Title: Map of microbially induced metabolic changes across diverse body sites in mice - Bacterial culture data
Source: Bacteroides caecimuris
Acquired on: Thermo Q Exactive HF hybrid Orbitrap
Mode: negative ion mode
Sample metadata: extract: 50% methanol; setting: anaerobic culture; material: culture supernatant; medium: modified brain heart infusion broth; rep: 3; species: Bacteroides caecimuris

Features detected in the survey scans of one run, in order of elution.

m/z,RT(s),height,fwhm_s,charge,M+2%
500.782,34,4.6e4,4,-,-
164.071,34,2.5e4,5,-,-
212.936,34,2.0e4,5,-,-
502.778,34,1.9e4,3,-,-
202.907,34,1.7e4,11,-,-
146.923,35,1.3e5,3,-,-
171.946,35,1.2e5,5,-,-
128.959,35,9.2e4,5,-,-
157.011,35,9.0e4,4,-,-
100.926,35,8.0e4,5,-,-
200.092,35,5.8e4,3,-,-
235.925,35,5.3e4,4,-,-
194.923,35,5.1e4,3,-,-
90.933,35,5.0e4,3,-,-
148.918,35,4.8e4,3,-,-
201.957,35,4.7e4,4,-,-
138.019,35,4.5e4,3,-,-
145.931,35,4.2e4,4,-,-
188.948,35,4.2e4,4,1,45
97.931,35,4.2e4,5,-,-
102.948,35,4.1e4,4,-,-
330.103,35,4.0e4,4,-,-
117.019,35,3.9e4,6,-,-
84.009,35,3.8e4,5,-,-
101.941,35,3.7e4,4,-,-
243.967,35,3.6e4,3,-,-
102.956,35,3.5e4,5,-,-
189.920,35,3.4e4,4,-,-
139.944,35,3.2e4,5,-,-
84.990,35,2.9e4,4,-,-
184.934,35,2.5e4,3,-,-
543.779,35,2.2e4,4,-,-
111.020,35,2.1e4,6,-,-
108.935,35,1.9e4,6,-,-
116.035,35,1.9e4,5,-,-
498.782,35,1.9e4,4,-,-
136.051,35,1.8e4,11,-,-
180.899,35,1.8e4,5,-,-
258.915,35,1.7e4,3,-,-
260.915,35,1.7e4,3,-,-
83.930,35,1.6e4,5,-,-
270.941,35,1.6e4,4,-,-
115.003,35,1.6e4,4,-,-
188.932,35,1.6e4,4,-,-
101.924,35,1.6e4,5,-,-
136.894,35,1.6e4,4,-,-
299.918,35,1.5e4,5,-,-
172.946,35,1.4e4,5,-,-
104.953,35,1.3e4,5,-,-
244.849,35,4.5e4,5,-,-
246.846,35,4.3e4,5,-,-
158.081,35,2.9e4,5,-,-
215.867,35,1.5e4,7,-,-
144.066,35,1.4e4,5,-,-
248.843,35,1.3e4,5,-,-
207.836,36,6.6e4,6,-,-
205.839,36,6.1e4,7,-,-
215.885,36,2.2e4,10,-,-
125.873,36,2.0e4,10,-,-
209.833,36,1.6e4,7,-,-
213.888,37,3.4e4,10,-,-
115.897,37,2.7e4,12,-,-
297.732,38,6.6e4,5,1,41
295.735,38,4.8e4,5,1,-
156.012,38,2.8e4,5,-,-
293.781,38,2.4e4,5,-,-
141.001,38,1.8e4,7,-,-
271.833,38,1.6e4,5,-,-
269.836,38,1.5e4,6,-,-
244.847,38,6.4e4,5,-,-
167.836,38,3.6e4,5,-,-
169.833,38,2.9e4,7,-,-
230.868,38,2.4e4,7,-,-
291.784,38,2.3e4,5,-,-
131.944,38,2.0e4,7,-,-
171.831,38,1.3e4,7,-,-
153.868,39,6.2e4,10,-,-
155.865,39,3.9e4,10,-,-
200.949,39,2.1e4,4,-,-
101.024,39,1.5e4,4,-,-
180.102,40,1.1e5,2,-,-
141.019,40,5.0e4,3,-,-
166.050,40,4.8e4,4,-,-
228.123,40,4.4e4,2,-,-
100.926,40,3.2e4,4,-,-
159.011,40,3.0e4,3,-,-
138.019,40,2.6e4,4,-,-
123.008,40,2.5e4,4,-,-
431.182,40,2.0e4,2,-,-
159.065,40,1.9e4,4,-,-
200.092,41,1.2e5,3,-,-
195.113,41,6.4e4,6,1,-
157.011,41,6.3e4,3,-,-
152.035,41,5.6e4,2,-,-
146.923,41,5.3e4,3,-,-
84.009,41,5.0e4,4,-,-
192.928,41,4.8e4,3,-,-
139.944,41,4.1e4,3,-,-
131.071,41,4.0e4,4,-,-
188.949,41,2.9e4,3,-,-
84.990,41,2.8e4,3,-,-
184.934,41,2.7e4,3,-,-
101.941,41,2.6e4,4,-,-
156.102,41,2.5e4,4,-,-
145.931,41,2.1e4,4,-,-
194.923,41,1.9e4,3,-,-
90.933,41,1.8e4,2,-,-
192.066,41,1.6e4,4,-,-
178.050,41,1.5e4,4,-,-
180.972,41,1.3e4,3,-,-
140.035,41,1.3e5,3,-,-
187.097,41,9.0e4,2,-,-
135.894,41,8.5e4,4,1,22
164.035,41,5.6e4,3,-,-
100.926,41,5.5e4,4,-,-
110.035,41,4.4e4,4,-,-
193.815,41,4.1e4,10,-,-
170.045,41,4.1e4,2,-,-
102.956,41,4.0e4,4,-,-
100.914,41,3.5e4,7,-,-
229.097,41,3.3e4,4,-,-
200.128,41,3.1e4,4,-,-
143.034,41,2.7e4,2,-,-
180.066,41,2.1e4,4,-,-
115.944,41,1.9e4,7,-,-
73.970,41,1.9e4,3,-,-
87.008,41,1.8e4,4,-,-
150.889,41,1.7e4,4,-,-
138.055,41,1.6e4,3,-,-
191.019,41,1.6e4,4,-,-
113.024,41,1.5e4,3,-,-
88.988,41,1.5e4,4,-,-
161.045,41,1.4e4,4,-,-
92.928,41,1.3e4,2,-,-
115.003,41,1.3e4,4,-,-
109.999,42,1.2e5,2,-,-
125.928,42,1.0e5,2,-,-
201.801,42,1.0e5,9,-,-
182.988,42,7.2e4,3,-,-
329.232,42,6.7e4,3,1,-
145.050,42,5.8e4,3,-,-
100.952,42,5.3e4,3,1,-
295.735,42,3.8e4,3,-,-
139.001,42,3.2e4,4,-,-
115.943,42,3.2e4,4,-,-
121.004,42,3.0e4,5,-,-
228.066,42,2.9e4,2,-,-
141.020,42,2.7e4,4,-,-
146.927,42,2.6e4,4,-,-
299.729,42,2.5e4,3,-,-
310.840,42,2.5e4,7,-,-
128.928,42,2.4e4,4,-,-
160.841,42,2.3e4,10,-,-
144.955,42,2.1e4,4,-,-
162.838,42,2.1e4,10,-,-
181.097,42,1.9e4,4,-,-
228.993,42,1.8e4,3,-,-
212.910,42,1.6e4,5,-,-
119.907,42,1.6e4,4,-,-
255.821,42,1.6e4,3,-,-
202.881,42,1.5e4,3,-,-
257.818,42,1.5e4,3,-,-
340.165,42,1.5e4,3,-,-
386.170,42,1.5e4,3,-,-
176.071,42,1.4e4,2,-,-
177.040,42,1.3e4,4,-,-
235.819,43,1.0e5,4,1,33
198.863,43,9.4e4,5,-,-
273.901,43,6.7e4,4,-,-
245.848,43,5.5e4,4,-,-
100.952,43,5.4e4,5,-,-
199.850,43,4.7e4,13,-,-
253.793,43,4.6e4,4,-,-
232.824,43,3.8e4,4,-,-
202.856,43,3.5e4,5,-,-
255.790,43,3.1e4,4,-,-
242.853,43,2.5e4,4,-,-
307.879,43,2.4e4,4,-,-
330.103,43,2.3e4,4,-,-
269.787,43,1.6e4,4,-,-
219.832,43,1.5e4,5,-,-
228.853,43,1.4e4,4,-,-
355.714,43,1.4e4,2,-,-
290.852,43,1.4e4,4,-,-
98.949,44,1.2e5,3,-,-
187.941,44,9.5e4,8,1,-
94.004,44,7.0e4,7,-,-
194.905,44,6.3e4,4,-,-
118.926,44,3.9e4,2,-,-
100.915,44,3.5e4,6,-,-
100.946,44,2.7e4,3,-,-
115.897,44,2.3e4,7,-,-
131.944,44,1.4e4,3,-,-
218.816,44,1.4e4,5,-,-
300.783,44,1.4e4,4,-,-
220.813,44,1.3e4,5,-,-
114.934,44,9.6e4,7,-,-
157.900,44,9.0e4,5,1,4
399.700,44,4.1e4,6,-,-
176.874,44,2.1e4,5,-,-
